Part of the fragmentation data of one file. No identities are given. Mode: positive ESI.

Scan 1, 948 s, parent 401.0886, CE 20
285.0786=1.00
401.0893=0.87
297.0787=0.26
243.0683=0.25
325.0737=0.21
178.2267=0.16
313.0737=0.16
271.0629=0.14
225.1469=0.12
355.0846=0.12
341.0686=0.11
232.9284=0.09
371.0793=0.09
343.0848=0.09
243.0910=0.08
225.1112=0.07
236.1981=0.06
285.0989=0.06
321.0799=0.05
171.7968=0.05
93.9632=0.05
250.9384=0.05
263.7884=0.05
70.0527=0.03
337.0788=0.03
50.9205=0.03
108.9066=0.03
284.0284=0.03

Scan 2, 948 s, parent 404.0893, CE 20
404.0882=1.00
288.0767=0.28
232.9283=0.17
275.0245=0.12
246.0657=0.11
214.9178=0.11
300.0767=0.09
328.0722=0.06
274.0602=0.06
250.9392=0.05
270.0677=0.05
344.0670=0.04
193.1221=0.04
316.0716=0.04
346.0825=0.03
237.9680=0.03
330.0871=0.03
358.0800=0.03
363.1117=0.03
103.0750=0.03
185.7756=0.03
304.0714=0.02
255.1828=0.02
345.8666=0.02
228.0549=0.02
335.3122=0.02
386.1284=0.02
185.9219=0.02
177.9542=0.02
257.7545=0.01
396.7854=0.01

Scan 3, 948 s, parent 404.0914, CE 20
404.0887=1.00
288.0773=0.38
300.0777=0.10
193.1228=0.07
232.9286=0.06
275.0242=0.06
328.0724=0.06
358.0839=0.05
214.9177=0.05
346.0839=0.05
246.0658=0.05
330.0884=0.05
316.0724=0.04
312.0764=0.04
164.9545=0.03
228.1293=0.03
61.9471=0.03
235.8764=0.03
63.0379=0.03
344.0652=0.03
274.7703=0.03
386.1670=0.03
188.8797=0.03
367.8469=0.03
351.9819=0.03

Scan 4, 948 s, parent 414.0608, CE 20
298.0491=1.00
256.0382=0.84
324.0648=0.53
274.0490=0.49
289.1286=0.31
257.0461=0.26
284.0332=0.24
237.1091=0.22
310.0490=0.21
328.0597=0.20
414.0607=0.17
391.9964=0.17
310.9744=0.17
271.1533=0.16
157.9645=0.14
299.0542=0.13
194.0376=0.11
240.0435=0.10
280.0380=0.10
237.1463=0.09
349.8551=0.09
311.0569=0.09
237.0745=0.08
238.0275=0.07
255.0527=0.07
239.0590=0.07
373.9855=0.07
236.0483=0.07
262.0640=0.07
326.0439=0.06
328.9844=0.06
350.0581=0.06
239.0360=0.06
238.0523=0.06
340.0593=0.05
201.9547=0.05

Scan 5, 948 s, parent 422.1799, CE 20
246.1493=1.00
187.1120=0.47
422.1807=0.08
193.1223=0.08
178.2273=0.07
211.1335=0.03
229.1439=0.03
123.0805=0.03

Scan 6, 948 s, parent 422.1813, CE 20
246.1491=1.00
187.1120=0.42
422.1819=0.08
193.1225=0.05
246.1120=0.04
92.0635=0.02
72.0444=0.02

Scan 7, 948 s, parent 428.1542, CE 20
252.1227=1.00
428.1563=0.66
251.1257=0.15
178.2259=0.07
229.8190=0.04
129.0546=0.04
358.7440=0.03
320.3736=0.03
182.9899=0.03
401.4489=0.03
278.0534=0.03
141.9405=0.03
325.2220=0.03
101.9829=0.03
116.8540=0.03

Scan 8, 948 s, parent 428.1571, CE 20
252.1228=1.00
428.1557=0.46
251.1257=0.11
234.1116=0.03

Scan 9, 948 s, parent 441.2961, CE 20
441.2975=1.00
265.1060=0.07
265.1411=0.04
251.8980=0.03
283.1225=0.03
234.1386=0.03
172.2186=0.02
184.9013=0.02
104.9629=0.02
172.8034=0.01
102.9741=0.01

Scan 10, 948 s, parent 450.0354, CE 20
346.0252=1.00
404.0919=0.13
316.0140=0.09
248.0250=0.08
330.0318=0.07
348.0059=0.07
450.0378=0.06
294.0311=0.06
297.2373=0.06
276.0204=0.06
188.2236=0.05
389.9659=0.05
314.0392=0.05
93.0358=0.05
173.1339=0.05
118.8891=0.05
105.1455=0.05
431.8216=0.05
169.8220=0.05
423.0502=0.04
54.0425=0.04
324.9723=0.04
93.0172=0.03
317.7426=0.03

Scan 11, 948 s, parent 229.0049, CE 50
158.9881=1.00
116.9663=0.33
115.9823=0.15
140.9775=0.06
56.9648=0.05
91.0543=0.05
80.9451=0.04
105.0699=0.04
129.0699=0.04
67.0542=0.03
81.0699=0.03
190.9345=0.03
155.0856=0.03
95.0491=0.03
141.0699=0.03
55.0542=0.03
98.9558=0.03
79.0542=0.03
88.9526=0.02
131.0855=0.02
159.9883=0.02
70.0651=0.02
95.0855=0.02
168.9724=0.02

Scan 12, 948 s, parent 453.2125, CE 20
453.2105=1.00
277.1632=0.15
277.1422=0.05
276.1595=0.03
89.0825=0.02
145.9398=0.02
113.0349=0.02
135.9973=0.02
396.1756=0.02
102.0364=0.02
420.8921=0.02
449.3745=0.02
419.2176=0.02
50.9953=0.02
225.0069=0.01
109.0308=0.01

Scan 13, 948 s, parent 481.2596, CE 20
481.2625=1.00
305.0452=0.04
178.2289=0.03
305.1017=0.03
305.1731=0.03
305.1368=0.03
426.6970=0.02
443.4081=0.02
323.0797=0.02
393.0539=0.02
469.8024=0.02
86.9776=0.02
72.9317=0.02
298.9373=0.02
375.7881=0.02
398.2410=0.02
405.3187=0.02
351.0851=0.02
52.0751=0.02
164.0346=0.02
259.2264=0.01
71.9602=0.01
69.0220=0.01

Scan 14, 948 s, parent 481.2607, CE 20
481.2632=1.00
373.0527=0.02
245.1662=0.02
401.0456=0.02
60.9008=0.02
157.2074=0.02
319.0310=0.02
384.4225=0.01
194.8823=0.01
438.2135=0.01
427.9895=0.01
275.3045=0.01
263.8224=0.01
218.0389=0.01
221.0979=0.01
354.9890=0.01
76.0216=0.01
344.2441=0.01

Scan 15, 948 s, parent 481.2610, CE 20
481.2622=1.00
305.1862=0.03
245.1647=0.02
288.1355=0.02
86.9085=0.02
217.0896=0.02
468.4242=0.02
431.0096=0.02
153.9497=0.02
173.1261=0.02
285.0503=0.01
160.1023=0.01
105.0421=0.01
199.7679=0.01

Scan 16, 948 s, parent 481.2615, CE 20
481.2623=1.00
178.2246=0.03
305.0688=0.01
305.0446=0.01
287.1782=0.01
421.0779=0.01
87.0791=0.01
374.3567=0.01
310.9332=0.01
312.0061=0.01
430.8221=0.01
290.6975=0.01
162.8151=0.01
64.9739=0.01
310.2695=0.01
112.9293=0.01

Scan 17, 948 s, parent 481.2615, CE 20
481.2621=1.00
305.1013=0.03
305.1362=0.02
305.0442=0.01
55.0275=0.01
85.9749=0.01
258.1746=0.01
220.7778=0.01
66.9730=0.01
393.8781=0.01
100.0952=0.01
295.9427=0.01
78.1056=0.01

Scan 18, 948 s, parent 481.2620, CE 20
481.2622=1.00
178.2253=0.08
301.8762=0.03
216.9196=0.03
458.0807=0.03
260.7160=0.03
397.8497=0.02
368.7625=0.02
286.3519=0.02
175.0508=0.02
423.6901=0.02
323.0778=0.02
105.0784=0.02
72.0521=0.02
101.8669=0.02
154.9277=0.01

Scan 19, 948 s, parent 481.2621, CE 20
481.2622=1.00
245.1650=0.03
305.1853=0.02
295.2859=0.02
287.1761=0.02
231.7730=0.02
224.9447=0.02
305.0716=0.02
191.9960=0.02
312.9012=0.01
357.3729=0.01
430.4943=0.01
305.1374=0.01
315.3720=0.01
75.9409=0.01

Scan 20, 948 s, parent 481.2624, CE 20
481.2629=1.00
305.1022=0.03
305.0702=0.03
275.7063=0.02
305.1724=0.02
114.1231=0.02
458.3394=0.02
241.1219=0.02
287.0586=0.02
444.4063=0.02
327.0737=0.02
190.1437=0.02
323.0782=0.02
213.2099=0.01
343.1474=0.01
58.8880=0.01
364.0420=0.01

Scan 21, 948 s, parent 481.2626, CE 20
481.2632=1.00
305.1017=0.02
129.1294=0.02
76.0059=0.01
85.0926=0.01
190.2070=0.01
231.8721=0.01
111.8396=0.01
148.0432=0.01
59.0493=0.01
460.1888=0.01

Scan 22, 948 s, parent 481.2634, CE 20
481.2629=1.00
390.0962=0.02
398.7181=0.02
149.0978=0.02
179.0230=0.02
401.0465=0.01
52.0735=0.01
116.1452=0.01

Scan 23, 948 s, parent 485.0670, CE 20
369.0539=1.00
485.0653=0.89
327.0433=0.56
351.0434=0.22
409.0499=0.18
381.0542=0.18
194.0970=0.17
178.2267=0.16
439.0579=0.12
427.0587=0.09
309.0329=0.09
237.1027=0.08
355.0388=0.08
455.0533=0.07
397.0496=0.07
351.1115=0.07
425.0446=0.07
425.1140=0.06
405.0553=0.06
363.0430=0.06
421.0508=0.06
383.0352=0.05
425.1495=0.05
233.8028=0.05
453.7451=0.05
478.6518=0.05
385.0515=0.05
362.9133=0.05
282.2440=0.05
102.8547=0.05
151.8671=0.05
465.0630=0.05
194.2132=0.05
205.0779=0.05
398.7586=0.04
67.8898=0.04

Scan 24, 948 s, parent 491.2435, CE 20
313.2254=1.00
312.2176=0.49
362.2000=0.43
330.2283=0.13
314.2330=0.11
315.1227=0.06
315.0320=0.04
346.1358=0.04
271.7837=0.04
333.0848=0.04
481.4567=0.04
400.9558=0.04
199.9158=0.04
344.4140=0.04
207.9698=0.04
78.0283=0.03
146.1232=0.02
229.2118=0.02

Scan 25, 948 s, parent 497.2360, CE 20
497.2367=1.00
468.5503=0.04
192.1743=0.03
75.9986=0.03
390.0074=0.03
348.6942=0.03
397.4130=0.03
429.8406=0.03
248.3078=0.03
157.9803=0.03
440.0560=0.03

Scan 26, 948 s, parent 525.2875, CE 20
525.2885=1.00
484.0004=0.05
349.1983=0.05
208.2066=0.04
128.9012=0.03
63.9711=0.03
246.0571=0.03
295.8223=0.03
88.9427=0.03
71.0815=0.02
201.0219=0.02

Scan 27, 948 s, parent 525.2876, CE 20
525.2892=1.00
349.2010=0.15
269.0784=0.11
349.0970=0.06
331.0908=0.06
465.9351=0.05
79.0121=0.05
507.1202=0.05
234.9484=0.05
332.6729=0.04
97.1011=0.04
137.8401=0.04
263.8093=0.04
138.1346=0.04
68.0373=0.04
86.0375=0.03
160.7973=0.03
110.9699=0.02
62.8931=0.02
163.9061=0.02

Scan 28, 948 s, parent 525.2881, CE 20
525.2887=1.00
349.0930=0.06
349.2005=0.06
295.1133=0.05
104.8703=0.04
51.9647=0.04
269.8706=0.04
331.1885=0.04
336.6797=0.04
286.1771=0.04
466.8798=0.04
61.0401=0.04
348.0985=0.04
227.0525=0.03
135.1560=0.03
87.8757=0.02
80.0582=0.02

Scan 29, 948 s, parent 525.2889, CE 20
525.2889=1.00
349.2018=0.11
331.1913=0.07
178.2271=0.07
309.7084=0.06
349.1781=0.05
405.7253=0.05
398.8846=0.05
464.3925=0.05
167.1734=0.05
317.3369=0.05
330.1231=0.05
95.1213=0.04
257.2537=0.04
305.8391=0.04
115.9776=0.04
176.2132=0.03
104.1006=0.03
108.0568=0.03
135.1180=0.03

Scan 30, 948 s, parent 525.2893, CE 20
525.2892=1.00
502.3122=0.03
501.4625=0.03
276.7853=0.03
469.9876=0.02
429.4478=0.02
304.0473=0.02
411.9140=0.02
416.9357=0.01
92.0313=0.01

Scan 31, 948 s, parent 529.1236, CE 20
488.0633=1.00
487.1024=0.89
469.0919=0.56
311.0699=0.13
365.0808=0.10
372.0518=0.09
353.2149=0.09
178.2271=0.07
114.0662=0.06
211.9386=0.05
487.0615=0.05
168.0637=0.05
381.0759=0.05
529.1288=0.05
449.2306=0.05
218.9308=0.05
98.0877=0.05
449.1652=0.05
237.1019=0.05
432.3885=0.04
433.6682=0.04
64.0104=0.03
81.9696=0.03
84.0420=0.02

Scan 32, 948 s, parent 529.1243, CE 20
487.1031=1.00
488.0634=0.65
469.0920=0.60
311.0710=0.13
365.0809=0.12
353.2156=0.09
409.0716=0.07
488.1049=0.06
501.1094=0.04
487.0711=0.04
225.9246=0.03
145.8785=0.03

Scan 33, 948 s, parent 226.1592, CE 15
226.1591=1.00
180.1748=0.02
161.9696=0.02
208.1698=0.01
163.1480=0.01
203.0426=0.01
198.0207=0.01
143.9591=0.01
208.0428=0.01
184.9869=0.01

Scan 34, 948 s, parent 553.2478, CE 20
553.2476=1.00
378.1122=0.08
360.1026=0.03
377.0853=0.02
478.2249=0.01
114.0662=0.01
151.8188=0.01
113.0354=0.01
226.0774=0.01
304.1703=0.01
501.6775=0.01
142.1682=0.01
438.1585=0.01
479.7341=0.01
447.1997=0.01
267.0474=0.01
167.1104=0.01
275.9925=0.01

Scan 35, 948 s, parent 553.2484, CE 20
553.2474=1.00
314.1229=0.05
477.6671=0.05
467.3045=0.05
79.9165=0.05
354.0954=0.04
280.0913=0.04
193.9648=0.04
474.4798=0.02
341.0550=0.02

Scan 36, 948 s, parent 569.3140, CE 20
569.3146=1.00
421.1100=0.04
76.0594=0.04
515.9277=0.04
381.1280=0.04
300.0724=0.04
533.6860=0.04
92.0097=0.04
240.8374=0.04
193.7732=0.03
96.0932=0.03
257.1684=0.03
112.9917=0.02
58.9044=0.02
504.5408=0.02
301.2559=0.02

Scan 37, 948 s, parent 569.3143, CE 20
569.3156=1.00
178.2264=0.05
122.0151=0.04
63.9035=0.03
340.1225=0.03
82.9764=0.03
409.3410=0.03
340.7662=0.03
401.6811=0.03
251.0758=0.03
499.6807=0.03
81.9128=0.02
285.0273=0.02
52.0463=0.02

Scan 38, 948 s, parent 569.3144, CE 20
569.3146=1.00
332.0948=0.11
211.0755=0.06
300.0699=0.04
452.1390=0.03
84.0852=0.03
241.1928=0.03
248.2633=0.03
504.7483=0.03
503.4843=0.03
414.3107=0.03
178.1034=0.02
336.2091=0.02
96.9617=0.02
144.9349=0.02
58.0496=0.02

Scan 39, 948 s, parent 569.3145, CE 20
569.3146=1.00
393.0615=0.03
403.1275=0.02
67.0074=0.02
143.8943=0.02
152.1903=0.02
310.2902=0.02
134.9445=0.01
475.5758=0.01
388.7624=0.01
139.1040=0.01
329.1937=0.01
102.8501=0.01
156.8115=0.01
95.9640=0.01
152.0823=0.01

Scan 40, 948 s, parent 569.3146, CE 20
569.3148=1.00
143.8533=0.05
558.1749=0.05
257.7235=0.05
58.0560=0.04
262.0842=0.03
269.3150=0.03
89.9673=0.03
205.1552=0.02

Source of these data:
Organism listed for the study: Homo sapiens
Data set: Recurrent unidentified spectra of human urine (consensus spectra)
